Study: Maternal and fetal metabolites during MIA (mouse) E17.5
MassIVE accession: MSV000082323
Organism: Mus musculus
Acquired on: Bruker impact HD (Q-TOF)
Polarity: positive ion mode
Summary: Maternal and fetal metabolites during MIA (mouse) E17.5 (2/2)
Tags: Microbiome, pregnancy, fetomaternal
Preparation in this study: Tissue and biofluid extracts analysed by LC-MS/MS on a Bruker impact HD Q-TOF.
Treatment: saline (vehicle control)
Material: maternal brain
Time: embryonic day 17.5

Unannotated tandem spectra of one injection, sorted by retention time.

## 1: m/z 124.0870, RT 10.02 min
116.9732 7
124.0878 100

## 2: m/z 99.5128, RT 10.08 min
88.0037 38
97.0094 100
97.1182 11
98.0085 11

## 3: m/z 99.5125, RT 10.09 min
88.0034 42
94.9424 6
97.0092 100
98.0071 16

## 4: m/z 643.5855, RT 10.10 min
121.0106 17
137.0127 41
139.0076 16
145.0904 16
152.9991 16
155.0185 53
156.0011 15
171.0151 41
189.0278 18
217.0905 16
224.0951 20
391.3065 31
392.3113 16
533.6627 19
583.7119 17
611.6498 16
637.8017 24
640.4100 43
640.9157 30
641.4220 30
641.4861 18
643.5839 100

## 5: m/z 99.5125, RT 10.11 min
89.0050 21
97.0086 100
98.0071 35

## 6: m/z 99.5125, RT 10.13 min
85.0003 13
88.0035 37
89.0027 13
97.0101 100
98.0087 17

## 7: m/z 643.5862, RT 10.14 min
121.0162 20
127.1226 15
137.0102 48
153.0029 27
155.0177 22
171.0153 100
172.0098 15
174.0163 20
179.0080 12
249.1384 16
268.8239 12
391.3058 45
392.3119 22
399.2262 20
513.0121 12
560.5215 13
600.7729 12
625.0106 14
640.4106 18
640.9104 28
640.9974 14
643.5892 84

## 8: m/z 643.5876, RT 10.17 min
118.9755 9
139.0043 9
153.0052 12
155.0234 22
171.0146 66
172.0126 13
190.9878 10
219.9041 7
280.8019 10
286.9391 8
316.1999 7
357.1823 9
391.3088 42
392.3003 12
392.3300 9
556.8876 10
640.4052 53
640.9093 27
641.4274 25
641.4791 20
641.8464 9
643.5912 100

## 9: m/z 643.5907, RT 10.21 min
128.9518 12
137.0096 34
153.0060 56
171.0155 54
172.0148 40
198.0132 16
300.9725 13
386.6785 14
387.3444 13
391.3101 54
442.3851 19
550.5623 18
568.7236 15
578.9916 18
618.7723 14
640.4088 100
640.9030 59
641.3818 14
641.4332 14
641.9158 25
641.9775 15
643.5827 85

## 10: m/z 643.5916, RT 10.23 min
121.0118 19
137.0066 33
139.0137 14
153.0038 39
155.0214 44
158.9604 13
171.0152 100
172.0141 33
173.1401 13
391.3085 35
392.3080 25
393.3063 14
518.0938 12
583.7313 13
597.4366 13
640.3625 14
640.4070 72
640.9055 41
641.3672 16
641.4109 21
641.6022 13
643.5887 88

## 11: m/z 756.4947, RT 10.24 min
87.0444 5
117.0844 2
175.1335 4
188.9081 2
203.1288 7
261.1730 2
287.1931 2
399.2394 2
532.2983 2
553.2427 3
675.4663 2
704.4740 3
704.9805 2
713.9665 2
733.4897 7
733.9863 4
734.4833 3
753.5397 2
754.0178 21
754.1337 2
754.5084 16
756.4927 100

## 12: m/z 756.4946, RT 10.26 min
82.9463 2
87.0439 9
87.0714 3
88.0481 2
184.0726 6
239.1614 2
273.1941 2
336.1381 3
337.1052 3
357.1927 2
412.2787 2
666.5806 3
704.9659 4
710.9991 2
733.4848 7
733.9995 5
734.4851 3
746.2238 2
753.3521 2
754.0065 19
754.5082 11
756.4948 100

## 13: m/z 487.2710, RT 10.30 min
120.0593 7
183.9827 6
188.0885 7
203.1097 10
203.1440 22
219.1745 20
220.1774 10
245.0207 6
245.1531 7
246.9077 6
276.1030 6
310.1476 7
321.2349 6
322.1059 6
332.1013 8
336.1176 8
355.1391 6
359.1906 6
368.1266 5
441.7299 7
462.1997 7
487.2711 100

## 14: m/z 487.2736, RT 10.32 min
80.9483 4
132.0903 4
162.9185 4
174.0525 4
219.1762 11
224.0687 5
243.1755 6
259.1692 12
280.0770 6
292.0988 5
312.0671 5
319.1918 6
320.0411 4
336.1227 9
338.8972 4
340.1136 4
426.7029 5
453.3225 6
479.7325 5
479.7640 4
485.7674 5
487.2730 100

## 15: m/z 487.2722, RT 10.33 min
82.9342 12
83.0480 12
163.0865 11
163.1110 12
199.0270 14
203.1443 14
219.1794 28
228.9579 13
232.0372 12
275.0265 14
276.0553 22
288.1536 12
292.0693 17
300.0717 12
320.1082 16
332.8635 12
451.3587 14
479.7606 15
480.7636 24
481.7505 13
485.7722 37
487.2761 100

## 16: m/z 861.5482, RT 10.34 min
149.0599 16
163.1126 52
186.0771 18
219.1732 16
323.1866 21
415.1771 97
441.2935 21
471.2343 79
472.2440 52
527.3018 100
528.3046 17
563.2336 41
619.2953 24
637.3010 20
693.3622 47
694.3717 21
723.5487 25
724.5446 23
731.4253 15
749.4236 48
750.4419 17
751.4279 14

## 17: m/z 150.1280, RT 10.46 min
131.0905 8
150.1286 100

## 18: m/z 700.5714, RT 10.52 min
148.9365 6
167.0475 8
184.0746 58
195.1091 7
252.2676 8
264.2714 100
265.2685 23
268.0304 7
282.2824 14
353.8676 8
446.7229 6
520.5192 16
521.5211 14
538.5473 6
572.6766 7
645.2959 7
675.9644 7
682.4952 8
682.5590 35
683.5536 8
698.4393 39
698.9510 43

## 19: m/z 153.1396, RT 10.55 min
111.0905 7
124.0850 6
135.9309 8
147.9506 5
153.1404 100

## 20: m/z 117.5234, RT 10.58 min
94.9465 100
104.9414 56

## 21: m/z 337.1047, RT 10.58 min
80.9478 6
107.9604 13
115.9648 10
141.0701 8
162.9083 8
220.1420 10
227.0466 6
235.1979 7
237.8693 10
242.8461 9
244.8478 9
263.1643 6
266.9842 8
293.1268 9
296.2899 10
300.7982 11
308.8654 11
324.2536 13
325.9077 7
332.8114 9
334.7481 8
337.1068 100

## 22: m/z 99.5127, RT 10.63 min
88.0041 18
97.0112 100
98.0060 43

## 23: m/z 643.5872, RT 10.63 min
115.0802 8
119.0035 8
137.0130 12
140.0323 8
153.0039 13
170.8480 8
171.0132 56
175.1311 9
252.1676 9
374.2572 8
389.7039 7
391.3048 28
392.2994 8
407.3138 8
460.3303 8
487.8121 8
554.6980 8
638.6345 8
640.4134 43
640.9191 16
641.3994 26
643.5897 100

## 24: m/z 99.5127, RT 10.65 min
88.0044 17
97.0107 57
99.5149 100

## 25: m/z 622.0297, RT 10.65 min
136.9926 3
137.0116 3
157.1264 3
184.8853 3
206.9713 3
245.9356 3
274.9306 4
283.1066 3
287.9504 3
302.8257 3
309.9496 3
331.9530 5
413.9778 4
455.9887 4
475.9950 5
477.9884 4
539.9968 10
558.0148 4
573.3578 4
619.3632 16
620.3781 6
622.0314 100

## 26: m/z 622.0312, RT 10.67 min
155.0212 2
171.0110 2
204.1577 2
243.9393 2
247.9372 4
248.9210 3
287.9596 3
291.9400 3
371.3473 3
393.9714 3
415.9735 3
455.9783 8
457.0045 3
475.9922 5
477.9869 3
540.0005 8
546.6895 3
558.0119 5
618.5659 4
619.3790 13
620.3776 4
622.0272 100

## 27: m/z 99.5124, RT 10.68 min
88.0044 65
97.0102 79
99.5103 100

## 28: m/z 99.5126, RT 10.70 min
74.9384 15
88.0049 80
89.0038 27
97.0093 100
97.9806 18
98.0085 43

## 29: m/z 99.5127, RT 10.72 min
88.0047 13
97.0106 100
98.0044 13

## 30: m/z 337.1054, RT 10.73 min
106.0585 6
107.0465 9
119.9584 8
139.1212 13
163.1203 8
197.1390 9
261.0582 8
270.9743 10
273.8782 8
294.2183 6
298.3054 5
300.8065 4
322.3190 7
335.2047 16
337.1070 100

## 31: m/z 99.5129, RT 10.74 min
78.9997 24
87.8896 28
88.0054 66
89.0065 19
97.0101 100
98.0066 66

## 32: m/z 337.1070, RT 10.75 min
101.0658 10
115.9634 6
161.9696 7
165.0539 9
209.0827 9
224.1448 6
235.0908 7
248.7251 9
285.0719 10
289.0929 8
291.8553 9
294.9056 7
295.1451 8
296.3316 8
302.8129 9
319.3145 8
333.2090 8
335.2065 23
337.1076 100

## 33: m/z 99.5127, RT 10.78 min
78.9988 20
89.0025 18
97.0089 100
97.1117 15

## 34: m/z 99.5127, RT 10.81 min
88.0050 50
97.0097 100
98.0052 20

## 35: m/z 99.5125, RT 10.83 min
88.0062 19
92.9487 8
96.9056 14
97.0097 100
98.0080 42

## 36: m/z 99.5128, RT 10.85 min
88.0044 19
97.0102 100
98.0071 24

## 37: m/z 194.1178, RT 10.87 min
135.0435 15
194.1176 100

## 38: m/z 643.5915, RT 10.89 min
87.0476 12
121.0114 15
122.0103 8
137.0079 13
139.0796 8
152.0278 6
153.0017 8
155.0211 10
171.0129 40
173.0063 9
391.3091 50
392.3020 6
409.2720 7
493.3978 7
535.2853 7
601.5034 14
610.8431 6
640.4092 37
640.9120 10
641.4054 19
641.9046 8
643.5888 100

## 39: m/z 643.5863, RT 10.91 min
121.0196 11
137.0068 27
151.8658 6
153.0064 11
155.0177 14
170.9883 6
171.0146 63
173.0124 13
186.1247 5
265.0952 5
352.0383 5
389.8766 5
391.3088 43
392.2966 6
601.4761 5
617.4101 5
640.4182 40
640.9070 16
641.4008 16
641.4785 7
641.9059 6
643.5851 100

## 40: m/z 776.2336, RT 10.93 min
167.0602 17
184.0738 100
223.0643 43
225.0440 29
226.0457 20
266.9984 14
281.0529 18
285.0091 48
299.0610 76
300.0646 25
355.0689 73
356.0729 25
359.0312 49
361.0323 21
371.1049 87
372.1060 30
373.1044 15
429.0956 22
445.1251 47
446.1273 21
693.9869 25
776.2356 21

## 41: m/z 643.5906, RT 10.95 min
80.9441 21
121.0128 27
137.0087 43
153.0037 20
154.0047 13
155.0177 16
157.0036 11
171.0142 81
172.0086 15
256.2557 10
373.2957 11
387.2328 10
391.3079 22
392.3143 11
407.3008 12
545.3641 12
611.9998 12
640.4075 45
640.9185 26
641.4073 41
641.9234 25
643.5831 100

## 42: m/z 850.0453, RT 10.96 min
87.0440 4
140.0702 5
184.0725 6
245.9422 4
277.1165 4
309.2019 4
339.9422 4
350.7270 4
467.1494 4
525.9832 4
543.9643 6
563.9620 5
585.0012 5
607.5480 4
624.5043 4
675.9839 18
676.3438 5
807.9992 100
809.0078 16
846.4573 4
846.5759 8
848.4410 4

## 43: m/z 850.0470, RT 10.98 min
87.0447 5
102.1003 4
117.0907 6
184.0749 7
229.0419 4
245.9377 7
278.0248 5
299.9281 6
319.9320 5
451.9530 4
543.9589 6
563.9658 10
655.9674 5
675.9758 13
807.9229 6
807.9982 100
809.0067 14
846.3996 7
846.4606 12
847.4797 10
848.5411 6
850.0502 40

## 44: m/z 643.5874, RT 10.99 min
80.9481 6
121.0127 11
137.0095 4
153.0056 12
155.0126 11
156.0169 4
171.0125 30
172.0167 5
222.9268 4
282.2424 4
391.3091 22
392.3071 17
407.2975 8
612.4155 4
616.4457 4
640.3535 4
640.4106 42
640.9103 25
641.4184 19
641.5143 5
641.9752 5
643.5881 100

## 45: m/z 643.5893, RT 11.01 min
81.0320 5
137.0064 4
146.1116 4
153.0085 11
154.9982 5
155.0222 10
164.1061 4
171.0144 46
180.9812 4
206.1441 4
259.0221 4
391.3102 29
392.3097 7
408.3081 4
473.3122 4
630.4821 4
640.3178 3
640.4050 25
640.9181 14
641.4221 16
641.9163 4
643.5884 100

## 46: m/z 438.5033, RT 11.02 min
87.0342 4
95.0839 3
140.9871 3
164.9115 4
169.0287 3
184.0759 3
229.9478 3
240.8878 4
242.2500 3
244.2639 12
245.2634 4
281.0493 3
289.9742 3
299.2271 3
306.6675 4
317.1449 3
323.0864 3
340.3441 4
387.1175 3
393.2768 3
417.9651 4
438.5069 100

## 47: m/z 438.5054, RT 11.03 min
80.9481 6
159.0300 2
166.0476 2
184.8895 3
194.1879 2
196.2040 2
210.8916 3
242.2218 2
243.0048 2
244.2304 2
244.2680 2
301.8887 3
313.1570 2
357.2716 2
373.3876 3
373.8050 4
378.7569 2
394.8754 3
396.9647 2
436.6638 2
436.9257 2
438.5042 100

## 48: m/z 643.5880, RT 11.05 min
121.0133 9
137.0109 19
153.0043 9
155.0194 10
171.0125 23
172.0173 4
173.0119 4
189.0653 3
204.0768 3
280.8201 5
387.3422 3
391.3058 23
392.3083 12
393.3043 5
429.3728 3
592.5706 3
640.2895 4
640.4109 23
640.9053 28
641.4195 5
641.4814 7
643.5883 100

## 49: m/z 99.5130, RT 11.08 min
88.0033 13
92.9477 8
97.0096 100
98.0064 16

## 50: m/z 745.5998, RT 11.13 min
252.2697 21
264.2697 100
265.2723 23
282.2800 19
283.2862 6
313.2734 7
534.5273 6
546.5249 23
547.5267 8
548.5381 7
564.5379 45
565.5417 10
582.5461 8
599.4996 6
600.5087 34
601.5122 45
602.5173 6
726.5914 72
727.5916 30
728.6005 10
741.5393 6
742.5252 30

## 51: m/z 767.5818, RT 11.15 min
186.0800 2
194.9975 2
282.2830 2
313.2763 5
484.3291 4
485.3251 2
600.5008 3
601.5154 2
604.5308 4
622.4913 3
623.4443 3
623.5103 25
624.4398 2
624.5145 11
625.5240 3
721.4787 2
727.4666 2
740.5226 2
763.5059 10
764.5190 34
765.5230 7
767.5856 100

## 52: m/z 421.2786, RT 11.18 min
81.0654 6
97.0280 17
173.9241 7
195.1249 10
228.9965 6
236.9978 12
255.0027 13
264.2777 8
326.0474 7
392.7520 7
400.7691 54
401.0022 11
401.2640 13
401.7665 15
409.7701 100
410.2702 53
410.7676 35
411.2305 8
411.2722 29
412.7631 11
419.2752 8
419.3260 9

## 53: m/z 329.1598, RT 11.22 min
101.0399 9
109.0722 11
112.9988 9
225.1197 14
237.8882 6
248.8944 9
263.2452 7
264.8748 8
265.8479 6
267.8848 7
276.1924 11
280.9099 8
281.9119 8
282.8947 8
283.8951 6
286.3097 7
286.9041 8
287.2691 7
304.9242 7
327.2448 7
327.3039 9
329.1558 100

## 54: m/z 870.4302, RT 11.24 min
167.0342 9
229.9314 9
271.9406 10
385.2764 9
449.3635 8
467.1560 8
510.2024 10
520.1366 16
523.1448 9
543.2081 10
790.5215 9
792.3645 15
821.0739 8
834.4172 21
849.5631 9
850.4316 11
851.4365 17
852.4233 100
853.4188 47
854.4230 28
866.4321 9
870.4402 19

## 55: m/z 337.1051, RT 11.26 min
83.0860 8
133.9762 7
139.1290 7
165.1246 5
191.1083 5
193.1572 7
214.8705 5
218.8720 9
221.1218 5
256.9189 6
268.7352 8
279.2063 9
279.2332 7
283.0273 8
305.2507 4
319.2820 6
335.2192 32
337.1071 100

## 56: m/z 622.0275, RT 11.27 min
137.0070 3
153.0069 3
204.9688 4
243.9404 4
269.9416 3
287.9559 4
289.9404 4
349.9553 3
351.9556 3
393.9718 5
413.9790 9
415.9682 3
475.9953 6
477.9892 7
539.9965 6
558.0107 3
573.3577 5
619.2656 3
619.3538 13
619.4641 4
620.3764 7
622.0293 100

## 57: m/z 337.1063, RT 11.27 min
77.0031 10
85.0988 6
107.9654 8
130.0473 6
183.1185 8
184.8955 9
197.0230 10
221.1272 11
223.0962 10
234.1549 5
264.1551 6
265.1798 7
277.0910 6
287.7051 10
288.8835 5
320.3085 10
335.2194 26
335.2701 12
337.1077 100

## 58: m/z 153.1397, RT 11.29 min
111.0873 5
133.9271 3
134.0608 5
135.9276 6
153.1404 100

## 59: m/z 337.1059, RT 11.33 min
136.1188 12
201.0294 4
218.1218 7
218.8284 9
221.1093 12
235.8283 5
249.1814 10
263.1626 11
264.1599 9
277.1859 7
304.3137 9
319.2327 8
335.1454 16
335.2152 32
335.2784 8
337.1025 100

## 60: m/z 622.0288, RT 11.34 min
185.9501 3
199.0390 2
242.1466 3
243.9479 3
245.9414 7
246.9040 3
269.9380 3
287.9515 3
289.9415 3
291.0008 2
331.9607 3
393.9639 4
395.9594 2
455.9843 5
475.9955 6
540.0126 3
619.3646 17
619.5018 2
620.3528 4
620.4493 3
620.4981 3
622.0278 100

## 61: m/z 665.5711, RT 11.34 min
87.0433 2
99.0802 2
137.0073 3
145.1239 2
152.9949 3
155.0221 2
171.0128 5
172.0163 2
262.2570 2
391.2965 3
412.2343 2
457.8890 2
628.7487 1
643.5904 8
644.5995 2
662.4996 2
662.6241 2
663.2566 2
663.4479 3
663.5237 2
663.9008 2
665.5706 100

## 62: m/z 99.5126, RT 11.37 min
88.0036 50
97.0101 100
98.0060 11

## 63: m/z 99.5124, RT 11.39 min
88.0050 62
89.0015 16
97.0086 100
98.0077 40
